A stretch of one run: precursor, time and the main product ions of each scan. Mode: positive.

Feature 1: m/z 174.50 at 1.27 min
x=90.9765 y=100
x=80.9482 y=84
x=82.9447 y=42
x=157.0840 y=12
x=169.0966 y=9
x=110.0086 y=8
x=68.9830 y=8
x=171.1017 y=8
x=127.0239 y=7
x=110.0715 y=6
x=156.0782 y=6
x=164.9257 y=6
x=158.9645 y=5
x=129.0389 y=5
x=149.0273 y=4
x=138.9076 y=4
x=147.0499 y=4
x=153.0591 y=4
x=141.0648 y=4
x=167.0837 y=4
x=158.0899 y=4
x=171.1454 y=4
x=148.9341 y=3
x=95.0627 y=3
x=155.0781 y=3
x=96.9226 y=3
x=84.0817 y=3
x=163.0371 y=3
x=55.0561 y=3
x=69.0701 y=3
x=91.9799 y=3
x=142.9034 y=3
x=170.0873 y=3
x=111.0327 y=3
x=98.9229 y=2
x=115.0544 y=2

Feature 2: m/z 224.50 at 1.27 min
x=90.9759 y=100
x=80.9472 y=92
x=158.9643 y=45
x=82.9444 y=41
x=191.0762 y=12
x=96.9214 y=12
x=177.0614 y=12
x=164.9209 y=10
x=203.0521 y=9
x=205.1598 y=8
x=106.9497 y=6
x=202.0701 y=6
x=98.9183 y=5
x=148.9352 y=5
x=216.9212 y=5
x=149.0248 y=5
x=207.0372 y=3
x=220.1849 y=3
x=219.1770 y=3
x=200.0431 y=3
x=129.0391 y=2
x=143.0328 y=2
x=138.9061 y=2
x=150.0164 y=2
x=92.9827 y=2

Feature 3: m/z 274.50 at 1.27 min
x=80.9465 y=100
x=216.9221 y=67
x=90.9752 y=66
x=158.9633 y=66
x=226.9507 y=61
x=82.9436 y=44
x=149.0230 y=37
x=191.0764 y=32
x=218.9188 y=30
x=206.8939 y=26
x=164.9206 y=20
x=208.8892 y=17
x=96.9197 y=14
x=138.9059 y=11
x=232.8978 y=10
x=150.0160 y=10
x=140.9024 y=6
x=148.9346 y=6
x=198.8598 y=5
x=222.8738 y=5
x=239.1621 y=5
x=196.8659 y=5
x=200.0402 y=5
x=224.8692 y=4
x=177.0602 y=4
x=217.9298 y=4
x=98.9168 y=4
x=192.0780 y=3
x=263.0165 y=3
x=120.0029 y=3
x=205.0835 y=3
x=257.1879 y=3
x=210.8895 y=3
x=150.9319 y=3
x=159.9655 y=3
x=199.9919 y=2

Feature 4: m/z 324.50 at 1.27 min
x=216.9234 y=100
x=80.9480 y=85
x=191.0777 y=73
x=218.9207 y=43
x=90.9770 y=35
x=206.8955 y=32
x=82.9451 y=31
x=301.1443 y=28
x=208.8926 y=22
x=226.9530 y=19
x=177.0622 y=14
x=158.9657 y=14
x=96.9221 y=13
x=164.9206 y=13
x=232.9002 y=10
x=196.8663 y=10
x=256.8238 y=8
x=198.8627 y=7
x=302.1455 y=7
x=242.9287 y=7
x=306.9795 y=6
x=192.0816 y=6
x=200.0419 y=6
x=140.9035 y=5
x=148.9364 y=5
x=138.9072 y=5
x=98.9183 y=5
x=222.8743 y=5
x=207.0524 y=5
x=309.2070 y=5
x=106.9510 y=4
x=234.8977 y=4
x=208.0566 y=4
x=210.8900 y=4
x=174.9412 y=4
x=217.9287 y=3

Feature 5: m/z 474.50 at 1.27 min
x=216.9208 y=100
x=226.9500 y=74
x=218.9189 y=43
x=158.9630 y=39
x=352.8963 y=23
x=206.8928 y=21
x=90.9757 y=18
x=232.8958 y=17
x=80.9467 y=15
x=208.8900 y=15
x=342.8671 y=15
x=410.8551 y=15
x=400.8266 y=13
x=402.8235 y=13
x=412.8543 y=12
x=191.0763 y=12
x=420.8841 y=12
x=344.8638 y=12
x=362.9257 y=11
x=266.8488 y=11
x=467.0984 y=11
x=354.8948 y=10
x=264.8521 y=10
x=392.7939 y=9
x=256.8202 y=9
x=217.9240 y=8
x=390.7954 y=8
x=334.8350 y=7
x=332.8393 y=7
x=198.8611 y=6
x=274.8787 y=6
x=234.8922 y=6
x=404.8214 y=5
x=254.8219 y=5
x=227.9530 y=5
x=394.7910 y=5

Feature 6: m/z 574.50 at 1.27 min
x=216.9217 y=100
x=226.9504 y=95
x=218.9192 y=34
x=158.9628 y=30
x=232.8958 y=22
x=206.8930 y=21
x=392.7924 y=20
x=420.8846 y=20
x=400.8255 y=18
x=352.8968 y=18
x=402.8229 y=18
x=266.8485 y=15
x=390.7975 y=14
x=264.8516 y=13
x=208.8897 y=13
x=460.7816 y=13
x=458.7845 y=12
x=256.8198 y=12
x=430.9124 y=11
x=382.7669 y=11
x=528.7670 y=11
x=191.0766 y=11
x=342.8656 y=11
x=254.8218 y=10
x=242.9239 y=10
x=394.7915 y=10
x=90.9757 y=10
x=410.8531 y=10
x=450.7520 y=9
x=468.8113 y=9
x=518.7391 y=9
x=526.7722 y=9
x=362.9269 y=9
x=332.8383 y=9
x=80.9469 y=9
x=422.8826 y=9

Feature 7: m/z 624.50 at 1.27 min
x=226.9520 y=100
x=216.9229 y=87
x=218.9205 y=34
x=158.9646 y=27
x=352.8976 y=25
x=232.8979 y=24
x=410.8568 y=24
x=420.8846 y=19
x=402.8261 y=19
x=400.8288 y=18
x=342.8701 y=17
x=412.8539 y=16
x=478.8444 y=15
x=392.7958 y=14
x=604.7923 y=13
x=206.8948 y=13
x=488.8748 y=12
x=536.8041 y=11
x=470.8128 y=11
x=480.8418 y=11
x=362.9260 y=11
x=538.8040 y=11
x=614.8173 y=11
x=606.7960 y=11
x=468.8167 y=10
x=390.7985 y=10
x=344.8661 y=10
x=266.8510 y=10
x=354.8949 y=10
x=242.9270 y=9
x=518.7421 y=9
x=234.8939 y=9
x=264.8536 y=9
x=546.8311 y=9
x=90.9767 y=9
x=256.8219 y=8

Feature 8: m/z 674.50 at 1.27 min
x=226.9518 y=100
x=216.9223 y=92
x=410.8562 y=36
x=218.9197 y=33
x=402.8252 y=30
x=400.8278 y=28
x=420.8878 y=26
x=232.8970 y=24
x=158.9643 y=23
x=352.8980 y=23
x=412.8532 y=20
x=528.7723 y=19
x=536.8036 y=18
x=342.8690 y=18
x=392.7961 y=18
x=538.8017 y=18
x=546.8322 y=17
x=664.7465 y=15
x=390.7991 y=14
x=662.7510 y=14
x=206.8935 y=14
x=672.7813 y=13
x=654.7169 y=13
x=526.7719 y=13
x=548.8317 y=12
x=344.8657 y=12
x=656.7184 y=11
x=242.9263 y=11
x=586.7272 y=11
x=596.7562 y=11
x=422.8853 y=11
x=666.7440 y=11
x=404.8217 y=10
x=266.8485 y=10
x=652.7157 y=10
x=604.7881 y=10

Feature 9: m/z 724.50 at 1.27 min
x=226.9508 y=100
x=216.9224 y=82
x=218.9197 y=34
x=400.8265 y=33
x=410.8554 y=32
x=402.8240 y=28
x=596.7543 y=25
x=722.6990 y=24
x=158.9638 y=24
x=392.7951 y=23
x=606.7830 y=21
x=342.8680 y=21
x=586.7244 y=21
x=232.8963 y=20
x=594.7589 y=20
x=528.7701 y=19
x=352.8968 y=19
x=712.6707 y=18
x=468.8128 y=18
x=412.8549 y=18
x=390.7979 y=17
x=604.7846 y=17
x=470.8097 y=17
x=720.6962 y=16
x=654.7116 y=16
x=714.6676 y=16
x=460.7829 y=15
x=536.8002 y=15
x=664.7391 y=15
x=672.7710 y=15
x=518.7422 y=15
x=420.8842 y=14
x=478.8429 y=14
x=538.7972 y=14
x=576.6991 y=13
x=614.8147 y=13

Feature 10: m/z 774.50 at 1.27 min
x=226.9516 y=100
x=216.9226 y=66
x=400.8272 y=24
x=218.9192 y=24
x=772.6314 y=23
x=392.7959 y=22
x=410.8563 y=22
x=770.6366 y=22
x=664.7458 y=21
x=654.7186 y=21
x=402.8230 y=20
x=158.9637 y=19
x=518.7412 y=18
x=528.7703 y=17
x=232.8969 y=17
x=352.8973 y=16
x=662.7425 y=16
x=760.5949 y=16
x=652.7139 y=15
x=412.8549 y=15
x=420.8857 y=15
x=762.6014 y=14
x=586.7283 y=14
x=644.6893 y=14
x=722.7012 y=14
x=390.7987 y=14
x=646.6846 y=13
x=242.9245 y=13
x=576.6996 y=13
x=460.7812 y=12
x=526.7725 y=12
x=342.8685 y=12
x=520.7383 y=12
x=656.7174 y=12
x=750.7828 y=12
x=724.6965 y=11

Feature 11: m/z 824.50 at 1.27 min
x=226.9500 y=100
x=216.9216 y=63
x=820.5602 y=25
x=800.7111 y=23
x=158.9632 y=22
x=218.9181 y=22
x=674.7712 y=19
x=232.8965 y=19
x=410.8548 y=19
x=812.5288 y=18
x=402.8231 y=18
x=818.5613 y=17
x=802.7175 y=17
x=822.5501 y=16
x=810.7357 y=16
x=808.7401 y=16
x=780.6534 y=16
x=392.7947 y=16
x=412.8508 y=15
x=242.9234 y=15
x=732.7249 y=15
x=352.8953 y=15
x=664.7410 y=15
x=400.8237 y=14
x=644.6797 y=14
x=712.6735 y=14
x=770.6316 y=14
x=714.6681 y=14
x=704.6346 y=14
x=538.7966 y=14
x=810.5297 y=14
x=576.7006 y=14
x=420.8824 y=13
x=818.7035 y=13
x=804.6887 y=13
x=710.6686 y=12

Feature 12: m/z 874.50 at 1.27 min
x=226.9505 y=100
x=216.9224 y=51
x=856.6605 y=23
x=860.6733 y=23
x=858.6793 y=20
x=218.9200 y=19
x=158.9632 y=19
x=852.6362 y=18
x=868.7139 y=18
x=850.6450 y=18
x=866.7029 y=17
x=232.8964 y=16
x=242.9254 y=16
x=862.6521 y=14
x=864.6368 y=14
x=730.7333 y=14
x=732.7308 y=13
x=790.6857 y=13
x=861.6674 y=13
x=854.6383 y=12
x=724.7013 y=11
x=859.6624 y=11
x=410.8544 y=11
x=870.6998 y=11
x=402.8229 y=11
x=722.7007 y=11
x=734.7192 y=10
x=740.7656 y=10
x=352.8961 y=10
x=818.5491 y=10
x=772.6284 y=10
x=528.7713 y=10
x=788.6853 y=10
x=762.5980 y=10
x=400.8248 y=10
x=662.7431 y=10

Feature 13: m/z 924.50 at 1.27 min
x=226.9524 y=100
x=216.9233 y=53
x=906.6045 y=33
x=916.6323 y=31
x=914.6123 y=29
x=908.6025 y=29
x=918.6299 y=28
x=904.6045 y=22
x=922.6118 y=22
x=920.6361 y=20
x=910.5906 y=20
x=912.6084 y=20
x=242.9261 y=19
x=232.8976 y=19
x=911.6076 y=17
x=158.9647 y=17
x=907.6080 y=17
x=838.6078 y=16
x=218.9200 y=16
x=790.6866 y=15
x=921.6315 y=14
x=902.5753 y=14
x=905.6165 y=13
x=915.6402 y=13
x=917.6284 y=13
x=780.6598 y=13
x=909.6021 y=13
x=782.6593 y=12
x=913.6158 y=12
x=848.6426 y=10
x=778.6718 y=10
x=644.6870 y=10
x=772.6320 y=10
x=712.6705 y=10
x=654.7186 y=10
x=810.5300 y=10

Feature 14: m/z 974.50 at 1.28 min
x=226.9530 y=100
x=216.9230 y=50
x=966.5721 y=35
x=962.5825 y=30
x=968.5546 y=29
x=964.5646 y=27
x=972.5750 y=23
x=158.9656 y=23
x=959.5987 y=23
x=970.5574 y=20
x=956.5388 y=20
x=232.8979 y=20
x=955.5967 y=20
x=242.9257 y=18
x=950.6288 y=18
x=958.5359 y=18
x=838.6129 y=18
x=218.9203 y=17
x=953.6057 y=16
x=960.5453 y=16
x=954.5972 y=15
x=971.5815 y=15
x=951.6062 y=14
x=952.6152 y=14
x=965.5509 y=14
x=954.5335 y=14
x=957.6190 y=14
x=967.6031 y=13
x=969.5970 y=13
x=961.5660 y=13
x=840.6124 y=12
x=963.5698 y=11
x=848.6407 y=11
x=858.6649 y=11

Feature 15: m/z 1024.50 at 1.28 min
x=226.9510 y=100
x=216.9223 y=47
x=1014.5279 y=39
x=1012.5270 y=36
x=1004.5871 y=32
x=1002.5529 y=32
x=1020.5463 y=31
x=1006.5296 y=30
x=1022.5286 y=29
x=1008.5630 y=27
x=232.8958 y=21
x=1016.6003 y=21
x=1000.5852 y=21
x=242.9261 y=20
x=1017.5781 y=20
x=1018.5048 y=19
x=1010.5699 y=19
x=1001.5751 y=19
x=158.9643 y=19
x=1013.5745 y=19
x=1021.5803 y=17
x=1003.5800 y=16
x=1009.5772 y=15
x=1011.5817 y=15
x=218.9185 y=15
x=1005.5604 y=14
x=1007.5648 y=13
x=1015.5962 y=13
x=966.5682 y=12
x=1018.5928 y=12
x=1016.4648 y=11
x=910.6024 y=10

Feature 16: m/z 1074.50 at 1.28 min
x=226.9498 y=100
x=1064.5088 y=47
x=1066.5222 y=45
x=216.9217 y=45
x=1060.5463 y=41
x=1056.5919 y=35
x=1062.5300 y=32
x=1061.5470 y=30
x=1052.6010 y=30
x=1057.5605 y=29
x=1054.5997 y=29
x=1058.5657 y=28
x=1070.5366 y=27
x=1051.5651 y=27
x=1055.5621 y=26
x=1068.5513 y=26
x=1067.5260 y=25
x=1065.5286 y=25
x=232.8951 y=23
x=1071.5616 y=23
x=1072.5355 y=23
x=1050.5806 y=22
x=1069.5354 y=21
x=1052.5038 y=21
x=242.9243 y=20
x=1053.5876 y=19
x=158.9624 y=19
x=1059.4998 y=19
x=1063.5117 y=18
x=218.9187 y=16
x=1062.6361 y=15

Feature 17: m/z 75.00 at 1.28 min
x=59.0502 y=100
x=64.0166 y=43
x=65.0370 y=17
x=53.0032 y=16
x=56.0510 y=11
x=69.0446 y=10
x=53.0194 y=9
x=52.0273 y=9
x=61.0324 y=9
x=72.0811 y=8
x=53.0397 y=7
x=60.0498 y=7
x=71.0533 y=7
x=51.0201 y=6
x=57.0338 y=5
x=50.0141 y=4
x=70.0662 y=3
x=58.9997 y=2
x=57.0547 y=2

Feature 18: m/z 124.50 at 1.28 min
x=80.9465 y=100
x=84.0798 y=59
x=82.9432 y=33
x=90.9746 y=33
x=64.0150 y=25
x=70.0634 y=19
x=72.0804 y=8
x=56.0483 y=7
x=59.0479 y=6
x=67.0537 y=5
x=79.0560 y=4
x=116.0692 y=4
x=68.9783 y=3
x=65.0379 y=3
x=71.0658 y=3
x=55.0549 y=3
x=118.0825 y=3
x=77.0367 y=3
x=121.0289 y=3
x=81.0282 y=3
x=107.0750 y=3
x=83.0445 y=3
x=84.0454 y=2
x=110.0096 y=2
x=91.0515 y=2
x=85.0829 y=2

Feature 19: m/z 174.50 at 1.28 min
x=80.9472 y=100
x=90.9759 y=82
x=82.9444 y=44
x=110.0713 y=11
x=169.0962 y=8
x=96.9211 y=8
x=68.9809 y=6
x=171.1016 y=6
x=157.0871 y=6
x=140.9046 y=5
x=158.9641 y=5
x=138.9068 y=5
x=164.9214 y=5
x=148.9355 y=5
x=127.0235 y=5
x=83.0563 y=4
x=130.0865 y=4
x=155.0749 y=3
x=96.0836 y=3
x=82.0511 y=3
x=156.0784 y=3
x=93.0438 y=3
x=95.0575 y=3
x=156.1121 y=3
x=163.0398 y=3
x=91.9780 y=3
x=110.0079 y=3
x=170.1010 y=3
x=120.0023 y=2
x=84.0809 y=2
x=141.0938 y=2
x=98.9190 y=2
x=138.0512 y=2
x=111.0468 y=2
x=149.0249 y=2
x=70.0635 y=2

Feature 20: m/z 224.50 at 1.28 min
x=80.9477 y=100
x=90.9767 y=79
x=82.9447 y=37
x=158.9650 y=32
x=96.9219 y=15
x=203.0528 y=10
x=202.0697 y=9
x=191.0771 y=8
x=164.9209 y=6
x=177.0625 y=6
x=98.9181 y=6
x=106.9521 y=5
x=148.9366 y=5
x=205.1595 y=5
x=216.9243 y=4
x=200.0417 y=3
x=143.0330 y=3
x=207.0509 y=2
x=205.0857 y=2
x=140.9045 y=2
x=149.0241 y=2

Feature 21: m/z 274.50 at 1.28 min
x=80.9464 y=100
x=90.9752 y=45
x=216.9215 y=37
x=82.9430 y=29
x=158.9632 y=28
x=226.9493 y=24
x=206.8926 y=18
x=191.0754 y=16
x=218.9189 y=16
x=149.0226 y=14
x=208.8902 y=12
x=96.9201 y=11
x=164.9202 y=11
x=138.9055 y=7
x=150.0120 y=6
x=221.0166 y=5
x=198.8596 y=5
x=200.0401 y=5
x=232.8971 y=5
x=148.9338 y=5
x=140.9021 y=5
x=196.8646 y=4
x=222.8680 y=4
x=98.9171 y=3
x=224.8708 y=2
x=210.8867 y=2
x=134.0180 y=2
x=207.0478 y=2
x=239.1573 y=2
x=205.0863 y=2
x=177.0605 y=2

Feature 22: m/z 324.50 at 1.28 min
x=80.9478 y=100
x=216.9220 y=88
x=191.0762 y=46
x=218.9189 y=41
x=82.9448 y=38
x=90.9767 y=35
x=206.8938 y=32
x=301.1387 y=30
x=208.8904 y=23
x=96.9221 y=17
x=226.9510 y=16
x=158.9638 y=15
x=198.8611 y=14
x=232.8971 y=13
x=196.8643 y=12
x=164.9207 y=11
x=280.0922 y=10
x=200.0398 y=10
x=256.8192 y=8
x=98.9192 y=7
x=302.1422 y=7
x=177.0592 y=7
x=222.8720 y=7
x=138.9061 y=6
x=221.0169 y=5
x=242.9258 y=5
x=210.8875 y=5
x=254.8234 y=5
x=191.0391 y=4
x=192.0779 y=4
x=266.8466 y=4
x=207.0523 y=4
x=140.9018 y=4
x=148.9315 y=4
x=150.0139 y=4
x=224.8652 y=4

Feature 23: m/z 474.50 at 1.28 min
x=216.9212 y=100
x=226.9498 y=64
x=218.9186 y=43
x=158.9627 y=29
x=206.8923 y=26
x=208.8902 y=19
x=80.9463 y=18
x=232.8957 y=17
x=352.8952 y=17
x=342.8685 y=16
x=90.9753 y=15
x=256.8195 y=13
x=191.0761 y=13
x=402.8235 y=13
x=392.7924 y=12
x=400.8265 y=12
x=266.8478 y=12
x=410.8552 y=12
x=467.0996 y=11
x=264.8499 y=11
x=344.8644 y=11
x=412.8515 y=10
x=82.9436 y=9
x=198.8604 y=9
x=196.8641 y=8
x=254.8210 y=8
x=420.8819 y=7
x=334.8354 y=7
x=354.8933 y=7
x=222.8713 y=7
x=96.9204 y=7
x=382.7644 y=7
x=390.7951 y=7
x=332.8385 y=7
x=234.8926 y=7
x=362.9241 y=7

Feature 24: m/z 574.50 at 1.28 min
x=216.9214 y=100
x=226.9498 y=63
x=218.9193 y=35
x=206.8936 y=24
x=392.7941 y=23
x=158.9634 y=21
x=232.8959 y=18
x=390.7979 y=17
x=400.8240 y=17
x=402.8217 y=16
x=460.7787 y=16
x=208.8906 y=16
x=266.8488 y=15
x=264.8514 y=15
x=256.8201 y=15
x=254.8231 y=13
x=394.7923 y=12
x=458.7823 y=12
x=382.7657 y=12
x=518.7338 y=11
x=352.8961 y=11
x=90.9762 y=10
x=80.9475 y=10
x=450.7509 y=10
x=528.7683 y=10
x=420.8820 y=10
x=342.8672 y=10
x=508.7122 y=10
x=410.8571 y=9
x=332.8403 y=9
x=234.8935 y=9
x=198.8616 y=9
x=526.7715 y=9
x=258.8161 y=9
x=452.7501 y=9
x=468.8094 y=9

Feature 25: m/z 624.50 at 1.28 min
x=216.9220 y=100
x=226.9508 y=85
x=218.9195 y=39
x=232.8968 y=26
x=158.9628 y=24
x=410.8554 y=21
x=400.8276 y=18
x=392.7941 y=18
x=206.8934 y=17
x=256.8203 y=17
x=352.8973 y=16
x=402.8240 y=16
x=390.7973 y=14
x=382.7662 y=14
x=508.7100 y=14
x=254.8231 y=13
x=266.8488 y=13
x=412.8525 y=13
x=264.8521 y=13
x=342.8681 y=13
x=208.8895 y=12
x=420.8847 y=12
x=510.7068 y=12
x=90.9753 y=11
x=518.7406 y=11
x=478.8464 y=11
x=234.8932 y=11
x=242.9252 y=10
x=468.8156 y=10
x=604.7861 y=10
x=394.7915 y=10
x=384.7640 y=9
x=480.8424 y=9
x=488.8710 y=9
x=380.7682 y=8
x=516.7414 y=8

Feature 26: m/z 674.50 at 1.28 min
x=216.9230 y=100
x=226.9526 y=90
x=218.9204 y=34
x=410.8574 y=30
x=402.8257 y=30
x=400.8296 y=28
x=232.8980 y=25
x=528.7698 y=21
x=392.7971 y=20
x=158.9645 y=20
x=390.8011 y=18
x=412.8547 y=18
x=664.7455 y=16
x=206.8941 y=16
x=342.8699 y=16
x=536.8035 y=16
x=352.8992 y=16
x=538.8015 y=16
x=420.8848 y=15
x=654.7145 y=15
x=266.8516 y=14
x=264.8531 y=14
x=656.7116 y=13
x=526.7755 y=13
x=672.7723 y=12
x=518.7430 y=12
x=546.8316 y=12
x=586.7273 y=12
x=662.7465 y=11
x=394.7925 y=11
x=530.7675 y=11
x=596.7614 y=11
x=344.8678 y=11
x=516.7462 y=10
x=460.7835 y=10
x=208.8912 y=10

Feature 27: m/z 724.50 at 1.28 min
x=216.9220 y=100
x=226.9507 y=92
x=218.9195 y=37
x=722.7064 y=29
x=392.7952 y=27
x=232.8959 y=27
x=402.8250 y=26
x=400.8263 y=26
x=712.6710 y=23
x=586.7289 y=23
x=410.8563 y=22
x=720.7075 y=21
x=596.7584 y=21
x=390.7962 y=21
x=714.6660 y=19
x=158.9632 y=19
x=606.7842 y=19
x=604.7854 y=18
x=704.6360 y=18
x=594.7595 y=18
x=342.8686 y=17
x=528.7698 y=17
x=654.7191 y=17
x=518.7412 y=16
x=584.7293 y=16
x=576.6960 y=16
x=352.8969 y=16
x=412.8532 y=16
x=588.7266 y=15
x=460.7833 y=15
x=450.7519 y=15
x=206.8934 y=15
x=702.6462 y=15
x=710.6678 y=15
x=644.6866 y=14
x=664.7346 y=14

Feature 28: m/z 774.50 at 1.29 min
x=226.9501 y=100
x=216.9207 y=99
x=772.6287 y=37
x=770.6259 y=35
x=218.9181 y=33
x=392.7943 y=32
x=762.6006 y=31
x=644.6880 y=29
x=402.8222 y=28
x=760.6022 y=28
x=654.7121 y=28
x=390.7962 y=27
x=232.8948 y=27
x=518.7357 y=27
x=400.8255 y=26
x=528.7672 y=23
x=764.5945 y=23
x=768.6246 y=22
x=158.9624 y=21
x=664.7368 y=21
x=586.7268 y=21
x=646.6800 y=21
x=712.6660 y=21
x=634.6551 y=21
x=656.7127 y=20
x=662.7451 y=19
x=652.7088 y=19
x=578.6962 y=19
x=382.7633 y=19
x=410.8568 y=19
x=520.7313 y=18
x=702.6398 y=18
x=752.5712 y=18
x=508.7084 y=17
x=576.6964 y=17
x=754.5588 y=17

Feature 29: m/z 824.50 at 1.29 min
x=226.9508 y=100
x=216.9221 y=97
x=820.5630 y=46
x=822.5559 y=41
x=808.5333 y=40
x=810.5284 y=35
x=818.5608 y=33
x=812.5266 y=31
x=218.9195 y=30
x=232.8959 y=28
x=770.6355 y=27
x=800.4968 y=26
x=802.4961 y=25
x=760.5933 y=25
x=704.6406 y=25
x=712.6757 y=25
x=392.7948 y=25
x=702.6345 y=24
x=576.7014 y=24
x=158.9637 y=23
x=806.4950 y=23
x=772.6223 y=23
x=814.5255 y=22
x=714.6697 y=22
x=410.8540 y=21
x=806.6498 y=21
x=780.6576 y=21
x=804.5030 y=21
x=644.6854 y=21
x=692.6107 y=21
x=402.8224 y=20
x=816.5311 y=20
x=508.7072 y=20
x=568.6608 y=20
x=578.6901 y=20
x=382.7666 y=19

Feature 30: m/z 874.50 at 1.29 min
x=226.9527 y=100
x=216.9232 y=71
x=856.6423 y=28
x=232.8974 y=26
x=858.6750 y=25
x=860.6725 y=24
x=218.9198 y=24
x=810.5305 y=24
x=850.6464 y=23
x=854.6235 y=23
x=852.6312 y=23
x=830.6003 y=22
x=866.6713 y=22
x=862.6248 y=22
x=820.5600 y=21
x=870.6551 y=20
x=158.9649 y=20
x=800.5034 y=19
x=864.6182 y=19
x=812.5330 y=18
x=242.9277 y=17
x=760.5997 y=16
x=732.7263 y=16
x=802.4963 y=16
x=814.5211 y=16
x=402.8211 y=16
x=863.5770 y=15
x=822.5563 y=15
x=853.6337 y=15
x=722.7073 y=15
x=868.7088 y=14
x=828.5884 y=14
x=596.7520 y=14
x=798.5004 y=14
x=762.6053 y=14
x=410.8564 y=13

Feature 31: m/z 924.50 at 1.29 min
x=226.9515 y=100
x=216.9223 y=64
x=906.6011 y=48
x=908.6034 y=42
x=914.5988 y=36
x=904.6034 y=35
x=918.6225 y=34
x=910.6021 y=33
x=912.5895 y=31
x=916.6359 y=29
x=902.5618 y=28
x=922.5713 y=27
x=810.5268 y=26
x=920.6277 y=24
x=812.5250 y=24
x=802.5023 y=23
x=808.5319 y=23
x=900.5665 y=22
x=158.9634 y=22
x=218.9194 y=22
x=905.5815 y=22
x=232.8967 y=21
x=907.6028 y=21
x=909.5859 y=21
x=780.6603 y=20
x=917.6123 y=19
x=242.9258 y=17
x=903.5798 y=17
x=800.5007 y=16
x=798.5022 y=16
x=782.6554 y=16
x=919.6079 y=16
x=804.4985 y=15
x=644.6871 y=15
x=772.6280 y=15
x=790.6887 y=15

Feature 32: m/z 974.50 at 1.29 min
x=226.9511 y=100
x=216.9226 y=63
x=966.5585 y=48
x=964.5625 y=47
x=958.5289 y=46
x=956.5347 y=44
x=954.5639 y=41
x=968.5606 y=40
x=970.5397 y=40
x=972.5584 y=37
x=952.5435 y=36
x=962.5448 y=34
x=960.5346 y=29
x=959.5604 y=26
x=955.5650 y=25
x=965.5479 y=24
x=218.9188 y=23
x=232.8954 y=22
x=830.5809 y=21
x=951.5686 y=21
x=832.5691 y=20
x=242.9243 y=20
x=963.5482 y=19
x=969.5601 y=19
x=158.9633 y=19
x=836.5946 y=18
x=826.5576 y=18
x=820.5555 y=18
x=967.5788 y=18
x=838.6094 y=17
x=828.5830 y=16
x=840.6104 y=16
x=971.5608 y=16
x=822.5533 y=16

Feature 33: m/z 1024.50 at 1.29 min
x=226.9507 y=100
x=216.9223 y=63
x=1014.4852 y=59
x=1012.5089 y=55
x=1022.5169 y=50
x=1020.5001 y=47
x=1010.5167 y=45
x=1006.5119 y=45
x=1018.5148 y=44
x=1008.5113 y=44
x=1013.5311 y=41
x=1002.5324 y=39
x=1016.4846 y=38
x=1015.5044 y=33
x=1004.4778 y=30
x=232.8944 y=29
x=1005.5457 y=27
x=1009.5565 y=27
x=218.9201 y=25
x=1007.5286 y=24
x=1001.5176 y=23
x=1017.5126 y=23
x=242.9233 y=22
x=820.5599 y=21
x=810.5273 y=20
x=1004.5569 y=20
x=158.9628 y=19
x=1019.4988 y=19
x=818.5564 y=17
x=1003.5423 y=17
x=822.5621 y=17
x=1011.5594 y=16
x=1000.5485 y=16
x=812.5263 y=16
x=1011.4875 y=15

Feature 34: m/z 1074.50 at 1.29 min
x=226.9502 y=100
x=216.9211 y=55
x=1064.4829 y=55
x=1067.5188 y=46
x=1074.5027 y=46
x=1056.4978 y=42
x=1072.4646 y=42
x=1058.5076 y=40
x=1063.5295 y=36
x=1071.5203 y=36
x=1054.4346 y=33
x=1062.4989 y=33
x=1057.4823 y=32
x=1069.5026 y=30
x=1061.5129 y=30
x=1070.5165 y=30
x=1052.5029 y=30
x=1059.5216 y=28
x=1065.5197 y=28
x=1060.5175 y=28
x=1055.4989 y=27
x=1066.5334 y=27
x=1068.5190 y=27
x=1054.5682 y=27
x=232.8947 y=27
x=1051.5217 y=25
x=1066.4290 y=23
x=802.4991 y=22
x=1053.5055 y=22
x=242.9234 y=21
x=808.5205 y=21
x=800.5012 y=20
x=218.9185 y=20
x=1050.5222 y=20
x=810.5245 y=18

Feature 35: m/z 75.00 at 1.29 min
x=59.0485 y=100
x=53.0007 y=18
x=72.0780 y=15
x=64.0146 y=11
x=53.0412 y=10
x=70.0656 y=9
x=62.0244 y=9
x=57.0587 y=8
x=67.0467 y=7
x=65.0369 y=7
x=56.0487 y=7
x=55.0533 y=7
x=70.0420 y=4
x=61.0277 y=4
x=60.0508 y=3

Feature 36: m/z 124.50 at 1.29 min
x=80.9465 y=100
x=82.9436 y=34
x=84.0800 y=32
x=90.9755 y=29
x=64.0152 y=23
x=70.0639 y=10
x=72.0807 y=9
x=56.0496 y=7
x=81.0297 y=6
x=59.0491 y=6
x=65.0389 y=5
x=91.0527 y=4
x=84.0454 y=3
x=85.0819 y=3
x=73.0631 y=3
x=67.0514 y=2
x=68.9810 y=2
x=121.0251 y=2
x=82.0676 y=2
x=110.0095 y=2
x=118.0839 y=2
x=79.0555 y=2

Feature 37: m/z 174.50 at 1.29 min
x=80.9484 y=100
x=90.9768 y=63
x=82.9455 y=47
x=110.0729 y=18
x=84.0810 y=7
x=138.9065 y=6
x=96.9219 y=6
x=169.0968 y=5
x=70.0647 y=5
x=156.0786 y=5
x=158.9627 y=5
x=157.0834 y=5
x=110.0111 y=5
x=83.0600 y=5
x=171.0978 y=4
x=139.0884 y=4
x=95.0616 y=4
x=98.9195 y=4
x=93.0460 y=3
x=127.0246 y=3
x=140.9038 y=3
x=130.0854 y=3
x=129.0333 y=3
x=120.0019 y=2
x=134.0187 y=2
x=155.0802 y=2
x=82.0536 y=2
x=148.9364 y=2
x=164.9266 y=2

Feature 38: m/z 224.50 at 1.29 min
x=80.9463 y=100
x=90.9752 y=70
x=82.9435 y=46
x=158.9632 y=20
x=96.9202 y=16
x=98.9174 y=8
x=191.0764 y=8
x=203.0530 y=6
x=164.9210 y=6
x=202.0702 y=6
x=177.0590 y=4
x=148.9358 y=4
x=106.9481 y=4
x=216.9204 y=3
x=138.9054 y=3
x=143.0289 y=3
x=205.1575 y=3
x=140.9021 y=2
x=200.0419 y=2
x=206.1647 y=2
x=150.0159 y=2
x=191.0435 y=2

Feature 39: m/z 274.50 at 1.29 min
x=80.9463 y=100
x=216.9218 y=36
x=82.9433 y=32
x=221.0182 y=31
x=90.9756 y=30
x=206.8925 y=24
x=226.9508 y=22
x=158.9631 y=20
x=218.9186 y=20
x=208.8904 y=18
x=96.9204 y=14
x=191.0745 y=13
x=164.9201 y=10
x=138.9047 y=9
x=149.0219 y=9
x=198.8614 y=8
x=200.0387 y=8
x=196.8631 y=8
x=232.8980 y=8
x=222.8710 y=7
x=104.1053 y=7
x=140.9015 y=7
x=150.0131 y=6
x=98.9172 y=5
x=224.8652 y=5
x=134.0157 y=4
x=148.9359 y=4
x=210.8888 y=3
x=191.0369 y=3
x=219.0819 y=3
x=200.8586 y=2
x=236.9911 y=2
x=239.1613 y=2
x=222.0238 y=2
x=120.0019 y=2
x=257.1906 y=2

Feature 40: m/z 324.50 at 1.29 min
x=80.9482 y=100
x=216.9226 y=84
x=280.0916 y=60
x=82.9454 y=41
x=221.0187 y=40
x=191.0752 y=39
x=218.9203 y=37
x=206.8939 y=35
x=90.9772 y=32
x=208.8916 y=26
x=301.1413 y=25
x=96.9226 y=19
x=196.8653 y=18
x=226.9519 y=15
x=198.8623 y=15
x=158.9639 y=14
x=232.8972 y=14
x=200.0405 y=11
x=256.8211 y=11
x=164.9215 y=11
x=222.8704 y=8
x=138.9058 y=8
x=281.0953 y=7
x=150.0143 y=6
x=140.9032 y=6
x=148.9339 y=6
x=134.0197 y=6
x=177.0609 y=6
x=258.8168 y=6
x=254.8262 y=6
x=200.8595 y=5
x=302.1434 y=5
x=98.9198 y=5
x=264.8514 y=5
x=198.9734 y=5
x=104.1086 y=5

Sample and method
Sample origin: Homo sapiens
MS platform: TripleTOF 5600+
Clinical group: NASH without carcinoma
Method: SWATH positive mode
Material: serum
Study: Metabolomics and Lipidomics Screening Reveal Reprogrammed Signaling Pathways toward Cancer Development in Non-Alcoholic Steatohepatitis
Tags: NASH, HCC, Cancer, Metabolomics
MassIVE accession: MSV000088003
